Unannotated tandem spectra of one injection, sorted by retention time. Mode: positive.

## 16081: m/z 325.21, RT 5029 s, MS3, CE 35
• 94.8493 6
• 106.5739 6
• 111.1231 12
• 117.1891 4
• 119.1950 5
• 120.9285 4
• 124.9693 6
• 130.7268 8
• 134.9838 14
• 148.7519 7
• 171.0977 14
• 173.1463 7
• 181.1128 10
• 182.9720 10
• 185.0557 12
• 199.3630 7
• 224.9351 5
• 247.0993 42
• 279.3912 7
• 307.2488 100
• 314.8770 5

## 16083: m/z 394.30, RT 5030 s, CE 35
• 213.2163 12
• 243.1605 16
• 271.0745 8
• 286.0966 15
• 306.0235 5
• 309.2050 18
• 320.3248 12
• 323.1158 22
• 335.3795 7
• 341.2772 100
• 349.0895 8
• 350.9240 7
• 353.2083 18
• 358.7016 14
• 376.3273 60
• 377.3426 18
• 379.7754 6

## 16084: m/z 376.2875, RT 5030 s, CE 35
• 203.1163 7
• 248.0475 4
• 281.7216 8
• 283.0551 4
• 291.3463 5
• 327.1315 30
• 333.1123 4
• 341.2425 100
• 345.1409 7
• 359.2596 20
• 362.1738 6

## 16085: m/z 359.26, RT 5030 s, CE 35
• 247.2274 5
• 251.1866 17
• 341.2608 100
• 341.9911 4

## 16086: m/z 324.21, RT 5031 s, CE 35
• 268.1599 100

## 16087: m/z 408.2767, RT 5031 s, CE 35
• 135.0065 5
• 173.0717 4
• 183.1821 11
• 195.1046 7
• 241.2910 6
• 243.1204 11
• 245.1983 15
• 256.9684 5
• 271.2296 7
• 313.1143 8
• 323.2216 61
• 341.3147 100
• 355.0949 11
• 363.7344 12
• 373.2407 14
• 390.2079 26
• 390.9580 48

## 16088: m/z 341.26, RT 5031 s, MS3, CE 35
• 109.2088 20
• 120.9649 18
• 133.2148 6
• 143.1960 17
• 145.0191 13
• 149.1427 12
• 159.0301 12
• 173.0974 7
• 187.0822 13
• 233.2502 42
• 247.3214 39
• 250.4354 10
• 251.2985 24
• 253.3118 9
• 255.1657 8
• 267.2930 13
• 273.2390 14
• 277.2720 13
• 281.2573 7
• 305.1495 13
• 313.4219 17
• 323.4317 100

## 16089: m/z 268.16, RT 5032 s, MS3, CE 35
• 212.0506 100
• 252.1298 7

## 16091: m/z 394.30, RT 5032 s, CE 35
• 110.9377 8
• 135.1425 13
• 136.8885 17
• 219.0809 8
• 256.8931 9
• 271.2874 9
• 274.0190 37
• 283.0285 38
• 296.3176 14
• 323.2499 34
• 326.7886 7
• 328.3335 17
• 333.9798 10
• 341.3107 50
• 345.4205 34
• 348.1627 18
• 351.1816 15
• 358.1856 12
• 359.2742 21
• 364.3972 19
• 366.3894 8
• 376.1541 100

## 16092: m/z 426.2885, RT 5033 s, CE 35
• 194.1734 5
• 207.1296 7
• 274.3129 4
• 281.1114 13
• 336.0945 7
• 338.3250 9
• 354.3720 6
• 364.2918 10
• 377.1347 9
• 380.1524 5
• 391.1678 6
• 408.0670 100
• 408.7826 5
• 409.4784 11
• 411.1320 6

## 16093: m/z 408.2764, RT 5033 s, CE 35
• 173.1303 9
• 184.0898 5
• 213.1012 7
• 224.2750 8
• 254.0754 8
• 259.2042 5
• 314.3563 14
• 341.4044 100
• 362.4184 20
• 390.1655 37
• 391.2102 6

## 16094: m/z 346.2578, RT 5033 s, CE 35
• 145.1425 11
• 149.1529 16
• 157.0544 9
• 179.0843 23
• 192.8541 11
• 197.0676 15
• 212.9864 10
• 214.1526 10
• 235.0387 12
• 237.1022 25
• 239.1100 72
• 245.8543 12
• 253.0146 22
• 264.8754 10
• 268.8379 16
• 275.2963 50
• 279.3030 31
• 293.1176 100
• 297.0042 75
• 315.1050 32
• 328.1710 99
• 329.0087 92

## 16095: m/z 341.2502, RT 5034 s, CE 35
• 307.2881 7
• 325.2244 100

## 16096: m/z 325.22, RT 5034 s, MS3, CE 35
• 108.9004 6
• 116.9685 5
• 131.1016 4
• 156.6859 6
• 170.9834 6
• 203.0945 6
• 247.1727 24
• 249.2314 7
• 297.5727 4
• 307.3263 100

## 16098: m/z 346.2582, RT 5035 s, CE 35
• 123.1460 8
• 131.0332 8
• 141.0401 8
• 143.0021 12
• 153.1048 7
• 175.0450 17
• 179.1210 6
• 199.0878 19
• 211.0232 21
• 235.2036 13
• 246.2274 8
• 251.2117 16
• 261.1840 6
• 269.0852 30
• 275.2769 52
• 279.1474 36
• 293.2947 20
• 310.1553 8
• 311.3066 16
• 315.3383 21
• 328.2202 69
• 329.1305 100

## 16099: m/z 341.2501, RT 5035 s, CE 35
• 307.1890 7
• 325.3156 100

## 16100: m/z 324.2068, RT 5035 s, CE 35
• 268.2053 100

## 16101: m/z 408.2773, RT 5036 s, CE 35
• 131.0908 6
• 146.9115 5
• 149.1867 7
• 161.0878 6
• 185.1864 7
• 227.2751 13
• 230.0799 5
• 239.0578 8
• 264.9341 17
• 267.0485 5
• 269.2466 5
• 273.2763 16
• 320.9979 6
• 327.2996 7
• 341.3413 100
• 355.4197 10
• 358.8014 23
• 362.1349 7
• 367.3238 8
• 376.2433 11
• 390.4211 89
• 391.3757 15

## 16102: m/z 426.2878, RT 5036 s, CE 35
• 217.0709 5
• 257.2656 6
• 269.9903 7
• 281.1810 14
• 295.1938 5
• 323.3156 5
• 324.0456 6
• 355.7483 8
• 365.3620 9
• 366.4033 7
• 368.3368 14
• 380.3128 6
• 381.1062 11
• 387.8615 6
• 390.2711 6
• 391.0547 18
• 392.3365 7
• 394.3878 5
• 395.1243 15
• 397.8869 11
• 408.1996 100
• 409.2454 16

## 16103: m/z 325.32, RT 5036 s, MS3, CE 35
• 247.3207 34
• 249.1890 8
• 289.3025 5
• 307.2499 100

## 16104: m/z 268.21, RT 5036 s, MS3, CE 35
• 212.1671 100
• 252.1383 6

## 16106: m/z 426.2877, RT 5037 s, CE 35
• 160.9459 11
• 184.9411 9
• 186.8368 25
• 217.1934 9
• 252.0310 8
• 281.3293 41
• 284.3467 12
• 297.1660 19
• 309.3348 9
• 340.2872 8
• 345.2279 7
• 354.2540 22
• 362.3663 8
• 365.1149 15
• 390.0579 11
• 390.8466 12
• 392.3540 22
• 395.0867 11
• 396.8722 7
• 407.7100 16
• 408.3179 100
• 409.3442 9

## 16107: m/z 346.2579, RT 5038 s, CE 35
• 129.1204 13
• 187.1418 6
• 191.2434 19
• 233.1263 9
• 235.1860 6
• 249.3104 7
• 251.3112 7
• 269.2970 4
• 270.2212 9
• 275.1514 24
• 279.3332 27
• 281.1223 5
• 293.2063 17
• 296.9953 30
• 309.7907 6
• 311.0005 24
• 315.1970 14
• 328.1288 100
• 329.1916 59

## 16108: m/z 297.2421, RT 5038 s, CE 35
• 225.0430 7
• 243.1136 6
• 261.1636 4
• 279.2631 100

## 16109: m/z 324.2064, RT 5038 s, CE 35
• 268.2068 100

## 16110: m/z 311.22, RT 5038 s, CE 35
• 253.1015 7
• 275.2659 14
• 293.2499 100

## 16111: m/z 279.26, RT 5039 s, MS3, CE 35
• 90.8813 6
• 95.0474 7
• 108.9723 6
• 119.2433 8
• 121.1437 5
• 122.9596 5
• 130.8994 5
• 137.1458 5
• 146.9520 4
• 161.0780 16
• 163.3655 6
• 168.7150 10
• 169.3897 5
• 177.1746 8
• 183.0854 16
• 203.1774 7
• 209.0513 8
• 219.2634 7
• 221.2567 44
• 237.2327 17
• 243.3631 25
• 261.3652 100

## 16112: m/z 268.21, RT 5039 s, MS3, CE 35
• 212.1150 100

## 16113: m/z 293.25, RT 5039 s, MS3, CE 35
• 96.9864 5
• 152.8938 6
• 164.9367 4
• 167.1406 7
• 168.9694 7
• 175.0204 15
• 197.1194 16
• 207.2959 7
• 209.2060 26
• 223.0862 4
• 229.3072 6
• 231.1953 4
• 235.1730 37
• 251.2819 23
• 257.1811 10
• 265.3668 12
• 275.2483 100

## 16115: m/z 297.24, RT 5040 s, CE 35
• 225.1434 4
• 237.2302 5
• 239.1692 6
• 243.0726 8
• 261.1047 7
• 279.1699 100

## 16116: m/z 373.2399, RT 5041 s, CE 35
• 143.0474 5
• 161.0904 8
• 173.0566 7
• 175.1985 5
• 197.1977 5
• 279.2531 9
• 280.9831 15
• 282.2253 9
• 311.0451 6
• 314.0908 10
• 326.2277 5
• 354.3907 13
• 355.2190 100

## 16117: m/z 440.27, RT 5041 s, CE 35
• 153.1298 10
• 163.1183 10
• 172.8765 8
• 220.9582 16
• 245.1117 10
• 253.0425 6
• 277.3226 10
• 290.2293 6
• 326.0491 10
• 339.3415 6
• 348.1894 15
• 352.3760 7
• 363.7843 7
• 386.9228 14
• 390.8989 10
• 393.4513 6
• 404.4850 17
• 405.3327 15
• 422.0358 100
• 422.9610 8
• 423.7383 8
• 431.4416 7

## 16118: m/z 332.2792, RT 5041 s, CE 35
• 110.9116 7
• 128.8879 6
• 134.8932 4
• 153.1764 7
• 169.1769 29
• 210.0454 5
• 217.8202 4
• 233.1683 7
• 236.9711 19
• 257.8709 6
• 260.1021 5
• 260.8885 15
• 279.2244 35
• 283.1947 27
• 297.3023 19
• 301.1216 36
• 304.0654 7
• 314.2486 100
• 315.1451 48

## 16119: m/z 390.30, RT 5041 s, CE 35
• 341.3178 100
• 355.1928 5
• 358.8949 6
• 372.8975 11

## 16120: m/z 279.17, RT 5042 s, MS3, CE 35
• 95.1162 4
• 105.0414 5
• 107.2615 4
• 109.0465 6
• 111.0558 7
• 133.1601 15
• 134.9505 31
• 140.9552 7
• 144.9079 5
• 155.1664 9
• 161.1261 15
• 169.1451 14
• 182.8432 11
• 187.2101 8
• 203.2964 6
• 221.1977 34
• 233.2738 8
• 237.2269 18
• 243.0552 16
• 251.3545 4
• 261.2931 100

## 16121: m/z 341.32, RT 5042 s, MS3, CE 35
• 133.0931 5
• 135.1791 4
• 149.1402 14
• 175.0773 4
• 189.1038 6
• 217.1687 10
• 231.1966 7
• 247.2096 8
• 323.2503 100

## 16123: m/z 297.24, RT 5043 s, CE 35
• 225.1227 7
• 239.2256 12
• 242.9813 6
• 251.0537 5
• 261.1411 14
• 278.6949 16
• 279.3496 100

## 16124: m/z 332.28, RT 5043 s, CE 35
• 127.0995 11
• 128.8868 20
• 146.8751 6
• 152.0687 11
• 177.1046 11
• 180.9427 10
• 195.1539 6
• 201.0623 5
• 203.1957 16
• 209.2530 11
• 212.9872 19
• 223.2394 25
• 236.2385 10
• 237.1039 22
• 249.1074 12
• 258.0592 5
• 271.8297 21
• 279.1892 100
• 283.1939 9
• 314.2101 30
• 315.2123 72
• 316.9956 8

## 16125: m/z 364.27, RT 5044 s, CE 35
• 127.1107 8
• 182.8727 15
• 184.9012 14
• 191.0857 9
• 203.2550 8
• 210.2367 7
• 213.0275 16
• 225.0784 22
• 234.1917 10
• 235.0161 8
• 237.1909 19
• 250.1954 13
• 274.1874 13
• 278.0869 11
• 297.2608 33
• 300.6851 9
• 305.2260 55
• 307.8076 11
• 328.2559 6
• 329.1566 9
• 346.1437 59
• 347.0832 100

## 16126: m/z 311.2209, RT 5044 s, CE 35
• 194.7912 4
• 275.2112 19
• 293.1624 100

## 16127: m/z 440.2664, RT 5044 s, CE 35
• 127.0709 8
• 161.1762 12
• 185.1690 11
• 186.9315 12
• 240.9528 13
• 281.1317 13
• 293.1943 9
• 295.0259 18
• 299.2011 10
• 312.1416 8
• 315.1171 15
• 335.1700 10
• 339.4204 10
• 373.2150 8
• 386.6751 41
• 390.1723 14
• 397.9021 18
• 398.9297 10
• 410.4697 21
• 420.9739 15
• 422.3461 100
• 423.3830 10

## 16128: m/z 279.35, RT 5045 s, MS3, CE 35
• 109.0728 10
• 120.9962 6
• 125.0405 5
• 133.1300 5
• 145.2583 8
• 147.1986 9
• 151.1068 8
• 154.8946 8
• 169.1622 19
• 178.8602 4
• 180.9616 11
• 183.0333 7
• 191.0858 4
• 195.0526 6
• 203.0012 4
• 221.2459 25
• 224.8441 4
• 233.2905 5
• 237.1635 5
• 243.2664 55
• 259.1749 5
• 261.2681 100

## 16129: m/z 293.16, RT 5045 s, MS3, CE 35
• 137.0131 6
• 177.1144 5
• 183.3061 6
• 197.0516 15
• 209.1671 9
• 217.4259 11
• 233.1682 6
• 235.0136 11
• 239.2514 6
• 249.0579 11
• 251.0884 7
• 257.2513 6
• 266.1895 7
• 275.1696 100

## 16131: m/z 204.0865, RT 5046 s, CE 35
• 95.9140 8
• 114.0031 34
• 125.9256 56
• 126.9387 9
• 137.9180 25
• 143.9647 90
• 145.0150 7
• 150.0088 10
• 156.0221 21
• 167.9635 100
• 186.0539 39

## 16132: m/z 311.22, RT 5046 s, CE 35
• 211.1255 5
• 239.2987 8
• 253.2176 8
• 270.3401 6
• 275.3253 14
• 293.1710 100

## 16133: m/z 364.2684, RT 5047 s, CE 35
• 124.9006 9
• 148.8999 7
• 187.1492 6
• 202.9462 11
• 249.7420 13
• 259.1024 20
• 277.3273 7
• 283.1630 16
• 286.2231 11
• 302.0970 5
• 304.0091 5
• 305.2824 5
• 307.2796 6
• 315.2507 7
• 333.2359 4
• 346.1744 100
• 347.2060 38

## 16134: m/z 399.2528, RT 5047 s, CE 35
• 132.9507 4
• 184.9767 5
• 201.1047 4
• 226.7595 4
• 227.9862 7
• 267.1285 5
• 269.0553 28
• 271.1321 6
• 283.1904 14
• 285.2592 5
• 297.2525 20
• 297.8578 5
• 299.1194 5
• 311.2462 44
• 313.3642 13
• 325.3601 11
• 337.9042 6
• 339.3459 9
• 357.9897 7
• 363.2216 12
• 381.3923 100
• 382.3353 5

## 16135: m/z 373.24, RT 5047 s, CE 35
• 122.8710 5
• 173.0607 5
• 200.9389 7
• 265.2722 8
• 279.2421 10
• 281.3470 17
• 337.1660 11
• 355.1773 100
• 356.1448 17

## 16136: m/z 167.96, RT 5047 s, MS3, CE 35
• 84.1113 4
• 93.6121 7
• 110.1646 27
• 122.1926 12
• 126.0620 100
• 127.1641 10
• 137.7594 6
• 150.0425 35

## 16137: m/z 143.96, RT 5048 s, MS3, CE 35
• 126.0150 100

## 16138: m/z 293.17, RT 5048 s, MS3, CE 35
• 98.8348 16
• 105.1772 10
• 137.1703 9
• 154.9783 5
• 161.0616 7
• 168.8065 14
• 179.1796 22
• 181.2272 23
• 187.1613 10
• 193.1830 4
• 195.0728 17
• 197.0826 20
• 201.3162 10
• 209.3399 16
• 235.2235 45
• 247.2009 5
• 249.1842 18
• 251.4705 17
• 275.3308 100

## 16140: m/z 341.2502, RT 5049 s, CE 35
• 247.2554 6
• 323.2646 100

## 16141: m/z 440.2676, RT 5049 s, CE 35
• 131.0663 10
• 164.1327 14
• 170.8148 6
• 186.9517 7
• 226.1244 8
• 235.1805 10
• 280.0876 11
• 280.8754 7
• 299.2098 9
• 321.0934 9
• 354.3436 13
• 360.1309 8
• 366.0233 8
• 383.8186 6
• 391.2085 8
• 396.2899 12
• 402.2598 6
• 405.2690 9
• 408.9842 11
• 412.1037 11
• 422.2155 100
• 423.3306 25

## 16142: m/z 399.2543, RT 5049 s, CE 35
• 127.9869 9
• 128.9186 7
• 149.0213 9
• 198.9661 5
• 213.1211 12
• 213.9254 6
• 227.1389 8
• 229.1370 6
• 240.8071 8
• 268.3231 13
• 269.1815 10
• 271.2695 18
• 283.2523 40
• 293.1335 10
• 297.0989 27
• 299.2641 18
• 311.1559 29
• 325.1852 12
• 337.2748 20
• 341.2161 10
• 352.9286 15
• 381.2939 100

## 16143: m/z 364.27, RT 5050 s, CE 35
• 121.0825 14
• 136.9555 25
• 160.9213 8
• 177.1658 13
• 184.8505 10
• 190.1421 11
• 241.0230 11
• 274.2566 10
• 277.2593 40
• 279.0204 16
• 301.3626 8
• 304.1075 20
• 305.1367 83
• 306.3226 15
• 310.2593 14
• 314.8986 9
• 319.0766 20
• 332.9908 23
• 344.0849 11
• 346.1646 56
• 347.2250 100
• 355.4044 48

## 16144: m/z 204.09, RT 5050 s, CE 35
• 95.9558 5
• 114.0146 43
• 125.8881 41
• 126.8437 8
• 137.9320 26
• 143.9597 100
• 145.0247 11
• 149.9856 6
• 155.9067 16
• 161.9688 4
• 168.0214 83
• 186.0902 45

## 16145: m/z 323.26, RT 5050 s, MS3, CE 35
• 118.9959 6
• 133.0453 5
• 141.0576 4
• 151.2254 4
• 155.0601 7
• 169.0576 16
• 173.1477 5
• 183.0246 21
• 197.1221 13
• 209.2827 7
• 213.3948 10
• 223.2520 6
• 225.0563 6
• 239.1276 6
• 245.2938 15
• 247.2882 26
• 283.4322 5
• 287.3681 14
• 295.4070 18
• 305.3149 100

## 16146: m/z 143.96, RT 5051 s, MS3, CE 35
• 76.2550 5
• 126.0099 100

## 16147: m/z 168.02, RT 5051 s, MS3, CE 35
• 98.1813 4
• 98.8054 4
• 109.9773 18
• 121.9998 7
• 125.9078 100
• 126.8291 11
• 137.9798 10
• 149.9577 20

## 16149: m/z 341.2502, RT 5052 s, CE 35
• 247.2623 5
• 323.2527 100

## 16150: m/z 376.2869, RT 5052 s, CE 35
• 112.1000 18
• 117.0339 12
• 233.1500 8
• 251.2403 11
• 264.9978 31
• 294.2150 22
• 300.7736 5
• 314.2372 9
• 322.7490 20
• 324.2991 18
• 326.9536 16
• 332.3600 12
• 341.3101 100
• 358.9922 31

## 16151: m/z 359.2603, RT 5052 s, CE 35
• 251.2711 22
• 265.2820 14
• 323.3329 4
• 341.2373 100

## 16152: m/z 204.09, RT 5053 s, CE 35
• 95.9572 13
• 97.0172 4
• 113.8640 53
• 125.9849 60
• 127.0868 9
• 137.8955 26
• 143.9004 100
• 144.9626 11
• 149.9620 9
• 155.9965 23
• 162.0410 7
• 167.9334 96
• 186.0909 51

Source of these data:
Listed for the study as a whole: food metagenome, blank sample
Mass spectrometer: LTQ-FT (Thermo Fisher Scientific)
Sample: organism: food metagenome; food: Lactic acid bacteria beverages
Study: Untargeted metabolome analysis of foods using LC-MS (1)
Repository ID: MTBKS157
